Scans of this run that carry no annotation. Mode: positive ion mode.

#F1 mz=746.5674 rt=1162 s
183.9972   1.00
728.6750   0.13
577.5563   0.06
621.5730   0.06
727.7170   0.03
584.6141   0.03
605.5469   0.02

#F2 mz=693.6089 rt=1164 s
693.6132   1.00
352.2842   0.14
350.2684   0.14
184.0732   0.09
116.0703   0.08
380.3156   0.08
366.2999   0.08
351.2718   0.05
353.2875   0.05
381.3187   0.04
409.3422   0.03
367.3029   0.03
411.3572   0.03
185.0769   0.02
425.3731   0.02
439.3893   0.02
412.3610   0.01
410.3442   0.01

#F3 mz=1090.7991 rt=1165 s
1090.8954   1.00
1090.1976   0.41

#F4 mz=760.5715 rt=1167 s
184.0729   1.00
185.0765   0.23
186.0772   0.09
498.3777   0.06
500.3938   0.04
496.3619   0.04
124.9995   0.02

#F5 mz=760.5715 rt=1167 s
184.0037   1.00
184.9771   0.28
742.7255   0.27
498.4156   0.26
500.3775   0.18
496.3793   0.16
536.3785   0.13
480.3516   0.11
185.9885   0.09
482.3595   0.07
478.3769   0.07
635.5959   0.06
741.6090   0.05
393.3748   0.04
702.7360   0.04
518.3693   0.03
743.5935   0.02

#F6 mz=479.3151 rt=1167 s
461.4052   1.00
447.3447   0.40
462.4576   0.15
443.4454   0.12
408.4858   0.11
465.4157   0.10
460.3951   0.10
423.3551   0.04
433.4017   0.04
353.3965   0.04
395.4136   0.03
444.4706   0.03
411.3653   0.03
419.4018   0.03
339.2992   0.03
380.3628   0.03
409.4053   0.03
310.2130   0.03

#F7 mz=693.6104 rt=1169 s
693.6126   1.00
184.0729   0.23
350.2680   0.19
409.3416   0.05
116.0702   0.04
380.3151   0.04
366.2995   0.03
185.0766   0.03
352.2840   0.03
368.2787   0.01
152.0564   0.01
439.3881   0.01
411.3574   0.01
425.3719   0.01
351.2711   0.01
235.2054   0.01

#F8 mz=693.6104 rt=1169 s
350.2430   1.00
183.9897   0.31
380.2966   0.25
366.2625   0.23
409.3321   0.21
352.2838   0.16
351.2619   0.12
675.6849   0.10
634.6476   0.08
538.6043   0.06
368.2687   0.06
439.3871   0.06
552.5276   0.05
425.3693   0.05
674.7859   0.04
411.3344   0.04
184.9512   0.04
410.4658   0.03

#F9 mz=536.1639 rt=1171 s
281.0502   1.00
415.0355   0.39
299.0609   0.38
149.0444   0.28
147.0652   0.22
341.0169   0.15
326.9649   0.13
221.0838   0.12
223.0630   0.08
344.9756   0.07
359.0274   0.05
263.2555   0.05
262.2525   0.04
264.2686   0.03
343.1895   0.02
355.0685   0.02
503.1062   0.02

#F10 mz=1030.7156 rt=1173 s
468.1929   1.00
486.1830   0.28
1012.8683   0.24
336.1652   0.22
898.7458   0.18
892.6682   0.13
894.5178   0.13
770.5615   0.10
738.6123   0.08
354.1081   0.06
880.7625   0.05
364.2305   0.03
467.5549   0.03
720.6914   0.03
450.2687   0.02

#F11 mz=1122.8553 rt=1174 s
719.7010   1.00
751.6099   0.53
1104.9271   0.40
687.6894   0.27
669.6549   0.24
783.9484   0.20
783.3161   0.16
637.7131   0.08
991.6408   0.07
752.4143   0.07
765.8133   0.06
735.5760   0.05
651.7164   0.05
733.8096   0.04
1065.0321   0.04
829.7919   0.04
558.4296   0.04
546.3327   0.04

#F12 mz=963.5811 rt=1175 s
685.2846   1.00
597.2697   0.81
625.2645   0.77
598.2771   0.71
667.2750   0.39
563.2639   0.31
945.5709   0.29
641.2953   0.28
581.2747   0.19
963.5783   0.14
666.2678   0.13
621.2335   0.10
876.5744   0.09
859.5706   0.09
653.2596   0.08
889.5461   0.06
567.2595   0.06
607.2544   0.05

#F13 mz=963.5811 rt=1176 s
945.6702   1.00
685.3759   0.84
597.3646   0.16
889.7197   0.12
684.5713   0.06
946.6673   0.05
686.3495   0.04
667.3622   0.03
903.6575   0.03
641.3911   0.03
919.7007   0.02
899.6298   0.02

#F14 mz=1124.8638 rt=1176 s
1106.8624   1.00
720.6737   0.71
1088.7004   0.62
721.6370   0.61
785.4351   0.49
753.8224   0.39
688.8202   0.30
719.5811   0.24
752.8112   0.20
689.8221   0.16
751.8870   0.14
670.6738   0.12
688.0711   0.11
1107.7861   0.08
620.5071   0.08
861.6213   0.07
1066.9340   0.07
1089.5818   0.07

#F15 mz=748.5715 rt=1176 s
184.0728   1.00
185.0764   0.25
186.0771   0.10
706.6512   0.04
486.3776   0.03
498.3774   0.03
688.6419   0.02
124.9993   0.02

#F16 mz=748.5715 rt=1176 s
184.0035   1.00
730.6835   0.44
706.7667   0.31
185.0010   0.26
186.0163   0.13
498.4205   0.12
486.4254   0.12
593.6019   0.11
480.3839   0.07
688.7878   0.06
729.8213   0.06
712.7889   0.06
468.3461   0.06
705.7039   0.05
586.5894   0.04
568.6699   0.04
687.6433   0.03
690.4189   0.03

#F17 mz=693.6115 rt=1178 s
350.2753   1.00
675.6866   0.45
380.3403   0.31
409.3839   0.23
538.5448   0.22
184.0032   0.22
352.3441   0.19
366.3498   0.18
674.6758   0.16
552.5565   0.09
351.2936   0.08
634.5898   0.07
439.4495   0.07
368.3758   0.06
411.4572   0.05
425.3903   0.04
657.6277   0.04
676.6786   0.04

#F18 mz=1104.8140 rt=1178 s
1104.9498   1.00
1104.2635   0.16

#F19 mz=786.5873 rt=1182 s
183.9767   1.00
184.9663   0.28
768.6840   0.17
185.9973   0.11
750.7163   0.05
651.4676   0.03

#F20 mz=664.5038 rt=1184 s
136.0613   1.00
664.5032   0.43
137.0647   0.25

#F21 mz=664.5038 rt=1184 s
136.0142   1.00
646.6766   0.62
137.0285   0.31
591.5089   0.17
645.6971   0.13
628.7351   0.09
608.5359   0.07
383.2538   0.06
365.3676   0.06
509.5641   0.05
454.5036   0.04
366.3465   0.03
300.3560   0.03
528.6229   0.03
455.3445   0.03
523.6331   0.03
456.3287   0.03
138.0716   0.02

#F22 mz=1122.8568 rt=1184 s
751.7839   1.00
719.6411   0.93
1105.0327   0.85
687.7209   0.56
783.8152   0.39
661.4810   0.18
558.4827   0.17
559.4181   0.14
669.8333   0.12
1095.0795   0.08
1064.8259   0.08
853.4905   0.08
798.6562   0.07
1087.1344   0.07
840.5740   0.07
1010.0368   0.07
1054.7834   0.06
1114.3373   0.06

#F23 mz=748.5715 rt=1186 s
183.9959   1.00
498.3776   0.33
184.9961   0.26
730.6677   0.21
486.3657   0.14
480.3779   0.11
185.9619   0.10
468.3537   0.10
586.5238   0.07
729.6354   0.05
706.7365   0.04
568.4973   0.04
593.5818   0.03
378.3452   0.03
712.6888   0.02
607.6528   0.02

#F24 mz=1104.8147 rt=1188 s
1104.9794   1.00
1104.1971   0.61

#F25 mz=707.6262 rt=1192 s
366.3489   1.00
425.4328   0.23
184.0822   0.18
367.3417   0.09
689.7197   0.08
384.3281   0.06
648.6484   0.04
688.7509   0.03
566.7131   0.03
338.2894   0.02
377.3363   0.02
426.4519   0.02

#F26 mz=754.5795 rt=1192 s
184.0727   1.00
736.6812   0.38
722.6653   0.17
326.3402   0.10
718.6672   0.08
704.6576   0.06
104.1064   0.06
308.1649   0.04
168.0771   0.03
574.5120   0.03
613.5145   0.03
95.0849   0.03
97.1009   0.03
556.5070   0.02

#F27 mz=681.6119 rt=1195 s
338.2757   1.00
663.6772   0.32
397.3351   0.24
339.2596   0.11
662.6732   0.08
380.3366   0.06
645.7278   0.06
366.3223   0.06
356.2674   0.06
622.6697   0.04
398.3861   0.03
351.3004   0.03
425.3842   0.02

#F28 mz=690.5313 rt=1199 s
164.0157   1.00
549.4793   0.77
672.5609   0.18
617.5040   0.13
671.6287   0.06
548.6795   0.04
654.4894   0.03
673.6232   0.03
535.5374   0.03
164.8638   0.02

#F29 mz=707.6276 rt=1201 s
366.3485   1.00
425.4076   0.22
367.3589   0.17
377.3531   0.11
689.7301   0.10
166.0435   0.09
378.3322   0.07
384.3137   0.07
395.4602   0.07
406.4594   0.06
648.6929   0.05
566.6106   0.03
426.4604   0.03
689.0104   0.03
184.0513   0.03
649.7238   0.02

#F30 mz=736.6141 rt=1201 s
736.6064   1.00
500.3933   0.27
472.3620   0.25
184.0729   0.20
276.2679   0.18
280.2626   0.07
538.4966   0.07
454.3515   0.05
482.3828   0.05
236.1486   0.05
185.0764   0.04
510.5019   0.03
556.5079   0.03
368.3876   0.03
526.4971   0.03
376.3199   0.03
369.3910   0.02
294.2783   0.02

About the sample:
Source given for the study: soil microbial community
MS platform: LTQ Orbitrap Velos Pro
Preparation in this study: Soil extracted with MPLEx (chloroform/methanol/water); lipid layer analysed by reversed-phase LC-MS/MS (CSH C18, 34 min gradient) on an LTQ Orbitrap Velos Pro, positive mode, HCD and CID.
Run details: method: LC-MS/MS positive mode, reversed-phase lipidomics; time: 30 min after wet-up; material: arid grassland soil; treatment: rewetting with water to 19% gravimetric water
Dataset: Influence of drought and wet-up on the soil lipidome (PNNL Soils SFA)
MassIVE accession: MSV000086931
